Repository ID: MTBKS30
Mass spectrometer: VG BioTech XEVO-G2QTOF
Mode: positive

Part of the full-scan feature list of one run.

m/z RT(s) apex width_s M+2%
463.117 276 1.9e2 2 -
302.072 276 1.8e2 4 -
122.026 279 1.3e2 2 -
632.217 280 9.5e2 3 -
493.183 280 1.1e2 2 -
493.169 282 5.4e1 4 -
445.149 287 3.9e1 3 -
481.183 287 1.6e2 2 -
630.207 287 1.2e2 2 -
492.169 287 5.2e1 3 -
648.211 287 3.6e3 3 10
649.211 287 1.5e3 2 -
122.027 287 4.1e2 3 -
510.176 287 1.5e2 2 -
509.181 288 5.4e2 3 -
527.180 289 2.2e2 2 -
491.161 289 1.3e2 3 -
649.212 294 2.3e2 1 -
630.208 294 7.7e1 1 -
631.185 294 7.9e1 1 -
649.232 294 1.0e2 3 -
122.025 294 9.7e1 3 -
621.232 298 7.4e1 2 -
509.181 303 3.7e2 4 -
607.145 304 4.2e2 5 -
491.174 304 9.8e1 3 -
607.158 305 3.9e2 3 -
527.192 305 2.4e2 3 -
511.189 307 9.2e1 6 -
171.076 311 7.8e1 5 -
463.173 311 5.8e1 3 -
155.087 312 1.0e2 6 -
145.102 313 4.3e1 5 -
171.080 314 1.6e2 7 -
491.167 314 1.4e2 2 -
509.181 314 1.6e3 5 -
311.132 314 5.2e1 3 -
474.174 315 7.7e1 3 -
187.075 315 4.7e1 5 -
492.165 316 1.3e2 2 -
383.161 316 3.9e1 5 -
157.096 318 4.5e1 5 -
475.175 319 2.4e2 4 -
592.171 319 1.4e2 4 -
494.197 319 1.4e2 6 -
495.189 319 4.8e1 6 -
451.174 320 1.3e2 6 -
125.057 324 5.6e1 3 -
547.200 324 3.1e1 3 -
565.214 326 8.5e2 3 -
509.179 328 5.7e2 4 -
528.190 328 5.6e2 7 -
485.189 328 9.8e1 6 -
499.198 328 8.7e1 2 -
510.170 329 9.3e1 7 -
161.055 329 3.5e1 6 -
527.191 330 1.9e3 9 5
482.191 330 1.3e2 6 -
491.162 330 1.2e2 5 -
463.175 330 1.1e2 7 -
145.068 330 3.9e1 7 -
510.186 331 1.6e2 5 -
491.175 331 1.2e2 8 -
588.273 340 3.0e2 1 -
421.224 340 6.1e1 1 -
197.095 340 4.2e1 4 -
509.181 343 4.6e2 2 -
491.172 343 1.3e2 1 -
493.180 343 3.4e1 3 -
483.202 351 1.7e3 8 -
493.182 351 3.2e2 7 -
610.183 351 1.8e2 6 -
612.258 351 1.1e2 3 -
591.150 352 1.4e2 3 -
485.214 352 7.3e1 10 -
609.165 353 5.8e2 10 -
465.191 353 1.9e2 8 -
466.192 354 1.5e2 4 -
447.179 354 2.2e1 7 -
511.201 354 2.0e2 3 -
475.165 354 4.0e1 3 -
610.156 355 1.7e2 3 -
592.169 356 4.9e1 7 -
492.165 361 1.3e2 3 -
491.172 362 6.5e2 3 -
510.181 362 1.8e2 2 -
423.294 378 1.4e2 1 -
709.362 378 3.8e1 2 -
707.363 378 1.9e2 2 -
509.179 381 7.3e2 3 -
509.192 382 1.8e2 1 -
493.199 397 2.6e2 2 -
493.184 397 6.3e2 2 -
527.192 398 1.7e3 3 -
509.183 398 1.1e3 2 -
201.089 398 5.8e1 4 -
465.154 399 1.9e2 2 -
491.167 400 3.4e2 3 -
451.171 462 9.4e1 6 -
494.186 463 3.6e2 5 -
511.197 463 2.2e3 4 5
493.187 463 1.4e3 4 -
475.183 463 2.7e2 4 -
411.160 463 3.9e1 4 -
253.091 464 1.0e2 4 -
155.083 466 2.3e1 4 -
475.169 466 2.0e2 5 -
267.269 656 4.6e1 5 -
97.103 656 4.3e1 3 -
93.070 669 4.3e1 10 -
224.169 670 4.0e2 4 -
124.111 670 2.1e2 12 -
226.180 670 8.5e1 8 -
124.116 672 8.4e1 6 -
224.164 673 4.7e2 17 -
225.168 682 8.4e1 10 -
224.167 701 2.3e2 13 -
124.115 701 9.1e1 6 -
224.161 705 2.0e2 7 -
225.164 706 8.8e1 4 -
124.111 720 1.4e2 6 -
141.958 724 3.8e1 6 -
124.112 726 1.3e2 3 -
226.180 733 2.1e1 7 -
224.164 742 2.3e2 17 -
124.109 742 1.0e2 10 -
141.956 743 5.5e1 9 -
93.069 744 4.2e1 4 -
124.112 751 1.1e2 7 -
97.967 754 3.8e1 8 -
225.166 758 5.5e1 7 -
224.165 760 1.6e2 6 -
124.111 762 1.2e2 4 -
97.969 765 3.7e1 7 -
96.961 785 4.5e1 10 -
97.967 829 4.8e1 4 -
